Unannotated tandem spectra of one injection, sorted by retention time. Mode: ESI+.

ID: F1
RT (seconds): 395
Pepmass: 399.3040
Peak m/z, RA
107.088, 0.40
119.951, 0.34
133.979, 0.55
148.066, 0.67
151.980, 0.48
170.064, 0.33
209.062, 0.34
246.914, 0.33
260.205, 0.52
298.164, 0.47
304.190, 0.45
309.173, 0.38
315.987, 0.52
355.163, 0.34
357.001, 1.00
361.319, 0.48
366.990, 0.38
367.783, 0.43
368.008, 0.40
374.147, 0.45
376.994, 0.38
397.293, 0.38

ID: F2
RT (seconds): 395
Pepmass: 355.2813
Peak m/z, RA
93.037, 0.10
95.083, 0.09
103.069, 0.06
111.075, 0.10
120.063, 0.09
131.051, 0.06
136.833, 0.08
137.133, 0.13
162.969, 0.08
173.022, 0.07
223.106, 0.09
238.912, 0.08
242.893, 0.07
261.218, 0.06
284.267, 0.05
294.015, 0.06
300.122, 0.10
315.033, 0.06
320.217, 0.07
331.321, 0.11
347.148, 0.07
355.280, 1.00

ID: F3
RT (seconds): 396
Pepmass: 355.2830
Peak m/z, RA
98.985, 0.06
104.014, 0.07
105.029, 0.06
123.118, 0.06
140.996, 0.04
215.995, 0.06
238.949, 0.04
239.230, 0.04
241.022, 0.05
241.084, 0.06
257.040, 0.06
257.142, 0.06
295.287, 0.08
303.192, 0.06
321.183, 0.06
331.296, 0.10
332.313, 0.04
332.895, 0.13
333.249, 0.04
333.301, 0.04
338.350, 0.11
355.281, 1.00

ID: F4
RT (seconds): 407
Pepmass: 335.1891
Peak m/z, RA
118.969, 0.17
121.094, 0.16
125.065, 0.16
155.018, 0.23
164.935, 0.21
169.028, 0.18
189.006, 0.28
200.999, 0.13
202.985, 0.24
203.039, 0.21
206.122, 0.32
215.007, 0.25
229.064, 0.15
279.088, 0.35
279.129, 0.16
283.101, 0.16
293.018, 0.15
296.130, 0.14
317.188, 0.35
318.176, 0.18
331.119, 0.24
333.152, 1.00

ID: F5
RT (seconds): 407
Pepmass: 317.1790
Peak m/z, RA
81.070, 0.11
105.034, 0.13
105.070, 0.11
109.105, 0.08
109.849, 0.09
149.059, 0.08
155.042, 0.10
157.018, 0.08
177.007, 0.08
189.043, 0.09
195.077, 0.10
204.060, 0.12
207.058, 0.08
213.117, 0.07
239.071, 0.13
239.092, 0.08
243.087, 0.07
257.077, 0.08
258.126, 0.09
297.130, 0.10
315.161, 0.20
317.179, 1.00

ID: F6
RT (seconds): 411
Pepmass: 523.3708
Peak m/z, RA
104.106, 0.04
177.010, 0.03
184.074, 1.00
185.075, 0.05
195.103, 0.03
223.086, 0.03
260.036, 0.02
273.183, 0.41
274.178, 0.10
286.178, 0.03
303.136, 0.03
341.305, 0.05
354.192, 0.03
372.017, 0.03
385.789, 0.07
417.159, 0.03
421.257, 0.05
465.232, 0.03
484.342, 0.03
520.262, 0.05
520.341, 0.03
523.372, 0.22

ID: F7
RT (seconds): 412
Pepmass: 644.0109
Peak m/z, RA
141.093, 0.04
208.896, 0.06
233.075, 0.06
250.954, 0.06
251.941, 0.10
286.985, 0.05
290.921, 0.05
322.151, 0.06
343.229, 0.06
348.263, 0.06
363.181, 0.05
435.242, 0.06
501.306, 0.05
505.191, 0.05
507.452, 0.06
526.282, 0.05
545.147, 0.05
602.382, 0.05
638.363, 0.06
641.361, 0.07
642.462, 0.05
644.012, 1.00

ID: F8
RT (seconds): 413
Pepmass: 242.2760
Peak m/z, RA
124.128, 1.00
198.101, 0.46
207.054, 0.63
219.997, 0.66

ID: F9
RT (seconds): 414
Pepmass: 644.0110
Peak m/z, RA
127.022, 0.06
145.099, 0.05
208.149, 0.07
225.072, 0.05
313.218, 0.07
345.210, 0.05
373.120, 0.05
394.300, 0.07
465.242, 0.05
466.330, 0.05
515.807, 0.05
529.340, 0.05
531.363, 0.05
549.940, 0.05
566.950, 0.05
581.155, 0.11
597.154, 0.05
622.020, 0.06
627.046, 0.05
629.332, 0.05
641.011, 0.05
644.009, 1.00

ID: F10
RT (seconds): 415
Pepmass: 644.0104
Peak m/z, RA
134.065, 0.11
136.077, 0.05
169.107, 0.05
184.069, 0.05
245.031, 0.07
248.000, 0.05
264.138, 0.06
267.174, 0.06
299.151, 0.07
321.199, 0.05
331.213, 0.05
332.210, 0.06
372.873, 0.07
508.327, 0.05
529.496, 0.05
568.074, 0.05
581.227, 0.05
597.428, 0.05
602.958, 0.05
623.109, 0.06
632.648, 0.06
644.012, 1.00

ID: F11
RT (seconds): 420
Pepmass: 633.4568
Peak m/z, RA
157.124, 0.58
173.100, 0.49
265.272, 0.58
323.250, 0.47
324.036, 0.63
338.868, 0.67
339.109, 0.60
354.231, 0.51
371.232, 0.70
391.107, 0.77
475.969, 0.51
481.805, 0.56
485.184, 0.63
509.213, 1.00
511.290, 0.72
532.465, 0.51
546.362, 0.49
550.964, 0.56
554.478, 0.54
575.328, 0.51
584.044, 0.70
585.001, 0.54

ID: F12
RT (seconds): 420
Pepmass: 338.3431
Peak m/z, RA
85.097, 0.18
125.073, 0.15
135.096, 0.15
153.160, 0.22
161.969, 0.11
179.018, 0.18
184.075, 0.12
184.907, 0.14
198.186, 0.13
200.039, 0.19
218.871, 0.12
283.255, 0.14
291.028, 0.13
291.105, 0.12
304.292, 0.10
308.267, 0.20
312.189, 0.10
315.181, 0.16
315.717, 0.15
321.303, 0.35
332.220, 0.13
338.346, 1.00

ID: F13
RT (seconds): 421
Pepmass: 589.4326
Peak m/z, RA
86.094, 0.07
104.105, 0.07
130.954, 0.08
193.055, 0.07
229.122, 0.05
237.126, 0.06
298.919, 0.05
308.070, 0.06
327.287, 0.08
373.217, 0.05
395.859, 0.05
459.191, 0.04
459.310, 0.06
471.521, 0.06
476.009, 0.08
511.182, 0.05
518.159, 0.06
566.043, 0.05
586.679, 0.06
587.050, 0.08
587.406, 0.07
589.433, 1.00

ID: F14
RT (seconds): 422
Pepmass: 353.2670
Peak m/z, RA
75.028, 0.05
79.018, 0.04
95.016, 0.04
100.074, 0.05
125.080, 0.06
149.095, 0.03
158.960, 0.04
184.070, 0.10
226.045, 0.08
237.223, 0.04
255.121, 0.04
313.288, 0.08
318.757, 0.05
330.890, 0.04
331.305, 0.06
332.304, 0.14
335.125, 0.05
338.318, 0.05
338.339, 0.07
349.916, 0.03
351.261, 0.13
353.269, 1.00

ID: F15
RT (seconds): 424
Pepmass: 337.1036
Peak m/z, RA
85.094, 0.04
104.069, 0.03
118.961, 0.03
123.112, 0.04
147.111, 0.05
155.119, 0.04
165.164, 0.04
184.075, 0.06
190.036, 0.03
195.032, 0.03
218.873, 0.04
236.936, 0.03
308.893, 0.03
319.299, 0.05
337.107, 1.00

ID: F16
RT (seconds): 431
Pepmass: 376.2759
Peak m/z, RA
86.096, 0.21
99.060, 0.12
140.126, 0.23
146.993, 0.18
162.141, 0.15
167.016, 0.17
227.043, 0.17
242.114, 0.17
244.156, 0.25
247.241, 0.26
283.263, 0.15
332.296, 0.25
336.783, 0.21
337.202, 0.17
338.254, 0.16
339.215, 0.36
340.225, 0.20
352.133, 0.12
358.150, 0.15
358.234, 0.21
359.280, 0.14
376.278, 1.00

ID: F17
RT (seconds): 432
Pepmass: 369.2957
Peak m/z, RA
175.146, 0.07
203.172, 0.09
207.971, 0.06
227.095, 0.07
254.926, 0.06
288.282, 0.07
305.225, 0.07
309.079, 0.09
339.224, 0.05
341.213, 0.05
350.921, 0.08
358.004, 0.09
360.010, 0.12
367.141, 0.07
367.176, 0.09
367.210, 0.06
367.741, 0.16
369.297, 1.00

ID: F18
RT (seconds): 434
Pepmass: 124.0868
Peak m/z, RA
115.967, 0.03
124.087, 1.00

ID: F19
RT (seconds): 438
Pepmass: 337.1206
Peak m/z, RA
82.942, 0.70
144.991, 0.77
241.091, 1.00
249.866, 0.83
264.268, 0.70
285.034, 0.67
290.686, 0.77
309.893, 0.80
318.209, 0.67
335.140, 0.77

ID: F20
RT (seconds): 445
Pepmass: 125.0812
Peak m/z, RA
123.965, 0.06
124.033, 0.07
124.086, 1.00
125.044, 0.09
125.082, 0.23

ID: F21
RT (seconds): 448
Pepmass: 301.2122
Peak m/z, RA
83.085, 0.01
85.095, 0.02
89.933, 0.01
95.083, 0.01
98.069, 0.01
101.059, 0.01
110.105, 0.01
121.088, 0.01
140.117, 0.01
156.188, 0.01
159.138, 0.01
164.154, 0.01
239.232, 0.01
240.244, 0.03
241.240, 0.01
257.249, 0.03
258.251, 0.16
259.247, 0.02
274.305, 0.01
276.264, 0.02
277.261, 0.01
301.212, 1.00

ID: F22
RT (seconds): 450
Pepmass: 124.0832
Peak m/z, RA
80.049, 0.10
115.958, 0.04
116.974, 0.11
124.086, 1.00

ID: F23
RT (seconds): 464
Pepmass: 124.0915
Peak m/z, RA
98.060, 0.75
115.038, 1.00
115.959, 0.61
116.972, 0.79

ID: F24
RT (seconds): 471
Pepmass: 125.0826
Peak m/z, RA
115.961, 0.48
125.079, 1.00

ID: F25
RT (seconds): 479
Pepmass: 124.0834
Peak m/z, RA
115.958, 0.05
124.087, 1.00

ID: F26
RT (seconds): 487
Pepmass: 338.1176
Peak m/z, RA
84.087, 0.05
200.090, 0.05
256.269, 0.16
270.971, 0.06
296.144, 0.05
298.313, 1.00
299.320, 0.14
324.243, 0.08

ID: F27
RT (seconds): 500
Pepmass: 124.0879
Peak m/z, RA
83.060, 0.01
92.947, 0.02
116.971, 0.02
124.086, 1.00

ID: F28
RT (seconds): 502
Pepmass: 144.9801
Peak m/z, RA
85.043, 0.08
104.045, 0.05
117.982, 0.06
121.966, 1.00
122.060, 0.06
123.964, 0.10
131.902, 0.06
131.961, 0.05
144.978, 0.30

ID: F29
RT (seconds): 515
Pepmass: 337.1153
Peak m/z, RA
119.090, 0.58
156.137, 0.79
160.088, 0.97
169.037, 0.71
185.898, 0.55
203.037, 0.97
237.118, 0.79
255.952, 0.45
272.860, 0.61
274.029, 0.53
280.267, 0.71
321.316, 0.92
328.891, 1.00
335.221, 0.66

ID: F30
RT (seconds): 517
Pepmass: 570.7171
Peak m/z, RA
152.967, 0.07
158.967, 0.10
162.903, 0.07
173.080, 0.07
184.887, 0.09
200.102, 0.07
200.958, 0.16
208.924, 0.08
226.171, 0.07
237.164, 0.06
244.272, 0.10
263.898, 0.07
284.804, 0.09
300.289, 0.16
303.309, 0.08
342.770, 0.13
399.199, 0.09
435.107, 0.08
527.348, 0.07
568.568, 0.09
568.603, 0.07
570.718, 1.00

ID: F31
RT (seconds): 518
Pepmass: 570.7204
Peak m/z, RA
157.063, 0.08
184.888, 0.08
200.950, 0.10
282.280, 0.07
300.286, 0.17
321.852, 0.08
324.806, 0.08
331.265, 0.08
336.932, 0.07
405.268, 0.08
432.963, 0.07
458.760, 0.07
480.784, 0.07
511.209, 0.08
526.360, 0.09
526.679, 0.09
529.376, 0.09
561.682, 0.08
567.837, 0.07
568.359, 0.07
568.550, 0.08
570.718, 1.00

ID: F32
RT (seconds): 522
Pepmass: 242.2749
Peak m/z, RA
161.076, 0.37
184.891, 1.00
203.095, 0.65
226.226, 0.49

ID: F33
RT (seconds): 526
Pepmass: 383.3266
Peak m/z, RA
80.946, 0.47
96.089, 0.37
97.065, 0.94
109.066, 1.00
124.120, 0.50
139.073, 0.29
185.136, 0.49
186.860, 0.27
190.902, 0.30
203.129, 0.29
215.178, 0.27
216.919, 0.91
218.157, 0.36
227.180, 0.36
229.782, 0.33
230.877, 0.39
241.128, 0.33
244.126, 0.31
245.228, 0.31
322.167, 0.39
361.806, 0.30
368.276, 0.34

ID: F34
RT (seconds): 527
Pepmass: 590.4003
Peak m/z, RA
117.095, 0.07
121.096, 0.03
158.945, 0.03
184.889, 0.07
190.901, 0.07
236.239, 0.09
252.278, 0.04
252.895, 0.06
264.267, 0.17
282.267, 0.04
282.292, 0.05
352.795, 0.04
380.241, 0.05
419.760, 0.03
432.380, 0.03
434.201, 0.04
576.536, 0.04
576.574, 0.08
587.550, 1.00
588.383, 0.05
588.549, 0.44
590.399, 0.50

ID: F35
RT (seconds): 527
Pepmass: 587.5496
Peak m/z, RA
81.030, 0.06
118.091, 0.06
181.155, 0.04
182.868, 0.04
184.892, 0.07
242.857, 0.05
249.862, 0.04
263.910, 0.05
264.270, 0.05
267.839, 0.05
279.211, 0.05
285.811, 0.05
299.144, 0.07
329.197, 0.04
346.283, 0.05
352.769, 0.05
352.803, 0.06
416.949, 0.04
583.400, 0.04
585.481, 0.05
586.048, 0.05
587.555, 1.00

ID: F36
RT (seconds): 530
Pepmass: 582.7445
Peak m/z, RA
80.946, 1.00
81.071, 0.48
82.944, 0.63
95.077, 0.43
117.093, 0.45
160.093, 0.53
184.879, 0.43
208.899, 0.48
215.145, 0.90
228.819, 0.48
236.240, 0.60
244.162, 0.43
247.088, 0.48
299.142, 0.80
343.900, 0.60
346.791, 0.43
351.948, 0.62
514.818, 0.47
557.957, 0.62
558.020, 0.48
558.951, 0.78
580.443, 0.48

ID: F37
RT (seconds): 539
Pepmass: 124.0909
Peak m/z, RA
83.059, 1.00
107.062, 0.44
114.119, 0.77

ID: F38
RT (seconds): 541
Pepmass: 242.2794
Peak m/z, RA
85.100, 1.00
107.052, 0.26
116.973, 0.31
122.060, 0.32
133.976, 0.33
135.054, 0.25
135.966, 0.29
157.076, 0.35
184.892, 0.49
222.915, 0.25

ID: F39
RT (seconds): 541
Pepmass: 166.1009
Peak m/z, RA
84.044, 0.07
107.059, 0.10
120.083, 0.08
124.086, 0.44
125.087, 0.13
127.033, 0.05
148.090, 0.06
166.097, 1.00

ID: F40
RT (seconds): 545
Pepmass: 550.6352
Peak m/z, RA
95.087, 0.04
105.068, 0.02
107.967, 0.05
158.110, 0.02
190.904, 0.03
193.197, 0.02
226.951, 0.02
245.230, 0.07
250.255, 0.07
262.175, 0.03
262.254, 0.42
263.119, 0.03
263.260, 0.05
298.349, 0.16
336.115, 0.02
469.547, 0.03
516.477, 0.05
534.489, 0.13
535.492, 0.08
536.511, 0.03
548.379, 0.03
550.628, 1.00

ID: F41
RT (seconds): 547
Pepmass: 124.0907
Peak m/z, RA
83.047, 0.75
83.060, 1.00
84.061, 0.96
115.963, 0.79

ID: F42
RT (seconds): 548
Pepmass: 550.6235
Peak m/z, RA
90.977, 0.04
107.969, 0.05
190.897, 0.03
208.887, 0.03
213.991, 0.03
216.923, 0.10
218.932, 0.03
226.959, 0.08
232.057, 0.03
242.851, 0.04
243.938, 0.03
280.901, 0.03
284.805, 0.03
286.907, 0.03
298.344, 0.14
299.316, 0.03
299.348, 0.03
309.090, 0.03
310.826, 0.03
448.713, 0.03
535.538, 0.04
550.628, 1.00

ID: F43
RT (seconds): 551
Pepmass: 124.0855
Peak m/z, RA
79.053, 0.01
82.058, 0.01
82.868, 0.01
83.060, 0.02
84.056, 0.01
116.973, 0.01
122.095, 0.01
124.087, 1.00

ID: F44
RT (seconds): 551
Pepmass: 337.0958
Peak m/z, RA
107.042, 0.49
135.118, 0.49
153.121, 0.36
169.019, 0.55
174.993, 0.43
229.054, 0.85
322.854, 0.81
335.163, 0.43
335.230, 1.00

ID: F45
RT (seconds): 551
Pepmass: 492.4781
Peak m/z, RA
90.973, 0.05
158.965, 0.07
159.965, 0.03
184.887, 0.04
228.223, 0.03
236.237, 0.25
237.236, 0.05
252.270, 0.08
254.248, 0.03
256.063, 0.03
264.270, 1.00
265.273, 0.17
266.276, 0.04
282.275, 0.10
283.281, 0.03
286.987, 0.04
298.208, 0.03
323.874, 0.03
474.470, 0.06
475.463, 0.04
490.222, 0.03
492.472, 0.51

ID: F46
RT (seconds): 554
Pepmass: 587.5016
Peak m/z, RA
82.943, 0.14
158.964, 0.11
177.099, 0.10
186.985, 0.09
190.902, 0.16
208.910, 0.08
216.920, 0.08
226.949, 0.16
244.863, 0.14
258.890, 0.15
264.266, 0.34
265.274, 0.26
281.295, 0.10
284.816, 0.12
344.765, 0.09
352.809, 0.09
416.790, 0.10
420.718, 0.09
568.516, 0.33
583.902, 0.11
585.486, 0.20
587.508, 1.00

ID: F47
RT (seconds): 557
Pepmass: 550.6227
Peak m/z, RA
80.945, 0.17
139.111, 0.20
140.071, 0.20
146.107, 0.30
184.887, 0.30
200.855, 0.25
203.061, 0.30
216.922, 0.52
243.212, 0.35
269.292, 0.17
297.333, 0.19
298.347, 1.00
307.145, 0.18
354.879, 0.20
381.179, 0.22
384.060, 0.17
409.918, 0.19
428.671, 0.33
458.906, 0.16
472.393, 0.23
492.881, 0.16
548.840, 0.19

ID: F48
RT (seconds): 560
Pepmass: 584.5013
Peak m/z, RA
82.945, 0.14
90.975, 0.28
124.934, 0.14
184.891, 0.19
219.009, 0.14
256.934, 0.13
261.069, 0.12
265.261, 0.15
284.815, 0.14
304.214, 0.11
305.247, 0.18
312.294, 0.11
333.273, 0.19
406.249, 0.15
437.202, 0.14
513.040, 0.12
517.571, 0.19
525.179, 0.14
581.229, 0.11
582.293, 0.13
582.865, 0.31
584.507, 1.00

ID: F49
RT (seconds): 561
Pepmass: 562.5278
Peak m/z, RA
90.976, 0.12
158.965, 0.23
219.216, 0.06
226.950, 0.16
252.269, 0.11
264.270, 1.00
265.240, 0.06
265.274, 0.13
282.278, 0.20
310.311, 0.07
326.881, 0.06
333.281, 0.14
334.279, 0.06
526.496, 0.13
544.512, 0.77
545.512, 0.35
546.521, 0.09
559.368, 0.09
559.428, 0.05
559.516, 0.21
560.383, 0.10
560.518, 0.14

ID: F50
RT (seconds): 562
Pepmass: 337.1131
Peak m/z, RA
85.100, 0.37
158.960, 0.25
163.102, 0.30
167.923, 0.30
169.033, 0.27
177.123, 0.39
191.043, 0.63
226.952, 0.49
268.971, 0.39
275.194, 0.30
278.006, 0.30
281.107, 0.24
295.173, 0.27
316.759, 0.34
335.222, 1.00
335.304, 0.28

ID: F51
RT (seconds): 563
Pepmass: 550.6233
Peak m/z, RA
90.977, 0.05
107.844, 0.03
169.036, 0.03
184.885, 0.02
220.064, 0.02
252.235, 0.02
264.229, 0.03
264.271, 0.23
264.933, 0.02
266.253, 0.02
282.277, 0.02
298.347, 0.08
299.352, 0.05
310.903, 0.02
342.777, 0.02
387.116, 0.02
503.020, 0.02
506.895, 0.02
533.364, 0.02
536.496, 0.07
548.367, 0.02
550.630, 1.00

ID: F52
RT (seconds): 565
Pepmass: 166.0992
Peak m/z, RA
80.947, 0.07
84.041, 0.07
95.056, 0.08
124.052, 0.10
124.086, 0.76
125.073, 0.06
148.086, 0.06
149.078, 0.05
150.069, 0.08
166.097, 1.00

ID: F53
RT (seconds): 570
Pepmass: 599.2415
Peak m/z, RA
90.977, 0.14
99.080, 0.07
146.910, 0.23
147.082, 0.07
162.908, 0.18
164.925, 0.15
169.034, 0.07
179.001, 0.07
182.991, 0.08
184.887, 0.22
230.894, 0.38
231.892, 0.07
232.911, 1.00
233.914, 0.20
234.909, 0.07
332.165, 0.07
335.259, 0.09
436.771, 0.10
516.977, 0.07
549.275, 0.10
597.486, 0.13
599.235, 0.23

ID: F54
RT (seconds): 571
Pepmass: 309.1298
Peak m/z, RA
90.977, 0.17
116.983, 0.05
169.055, 0.06
172.974, 0.04
184.889, 0.04
200.055, 0.07
270.309, 0.05
307.120, 0.04
307.191, 0.14
307.225, 0.06
309.129, 1.00

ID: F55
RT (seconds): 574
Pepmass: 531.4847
Peak m/z, RA
90.976, 0.19
101.059, 0.05
148.120, 0.05
158.965, 0.30
184.890, 0.09
226.952, 0.84
227.817, 0.06
227.951, 0.07
230.097, 0.06
255.119, 0.05
266.900, 0.04
300.838, 0.06
315.272, 0.07
331.082, 0.05
362.960, 0.04
396.670, 0.05
403.004, 0.06
465.229, 0.07
487.194, 0.06
491.399, 0.05
529.369, 0.07
531.486, 1.00

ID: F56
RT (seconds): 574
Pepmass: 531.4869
Peak m/z, RA
90.960, 0.03
90.976, 0.07
123.146, 0.03
158.942, 0.02
158.965, 0.11
184.883, 0.03
197.977, 0.03
226.951, 0.55
240.137, 0.02
294.952, 0.03
325.810, 0.03
329.890, 0.02
344.023, 0.04
352.808, 0.04
365.914, 0.02
405.174, 0.04
437.208, 0.03
487.810, 0.03
501.060, 0.03
529.407, 0.04
529.461, 0.04
531.488, 1.00

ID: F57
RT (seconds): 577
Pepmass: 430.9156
Peak m/z, RA
90.975, 0.41
107.085, 0.05
149.011, 0.06
158.963, 0.36
170.033, 0.06
184.894, 0.06
226.953, 1.00
255.059, 0.06
294.926, 0.05
295.071, 0.07
300.126, 0.05
331.270, 0.05
360.221, 0.05
363.042, 0.05
363.075, 0.05
363.983, 0.05
372.999, 0.07
375.171, 0.05
428.988, 0.06
429.274, 0.06
429.314, 0.07
429.367, 0.12

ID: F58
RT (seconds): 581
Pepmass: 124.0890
Peak m/z, RA
83.060, 0.03
124.087, 1.00

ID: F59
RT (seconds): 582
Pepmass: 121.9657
Peak m/z, RA
103.950, 0.06
114.951, 0.08
121.966, 1.00

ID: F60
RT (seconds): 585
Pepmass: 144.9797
Peak m/z, RA
117.981, 0.01
121.926, 0.01
121.966, 1.00
122.968, 0.03
123.943, 0.01
123.963, 0.04
131.961, 0.12
132.963, 0.01
144.982, 0.36

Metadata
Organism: Homo sapiens
Acquired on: impact
Sample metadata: method: C18 reverse phase, ESI positive, Maxis Impact HD; time: day 2; extract: ethanol-water (9:1); material: feces; clinical group: healthy
Project: Malawi Legume Study
Keywords: Stool, metabolomics
Repository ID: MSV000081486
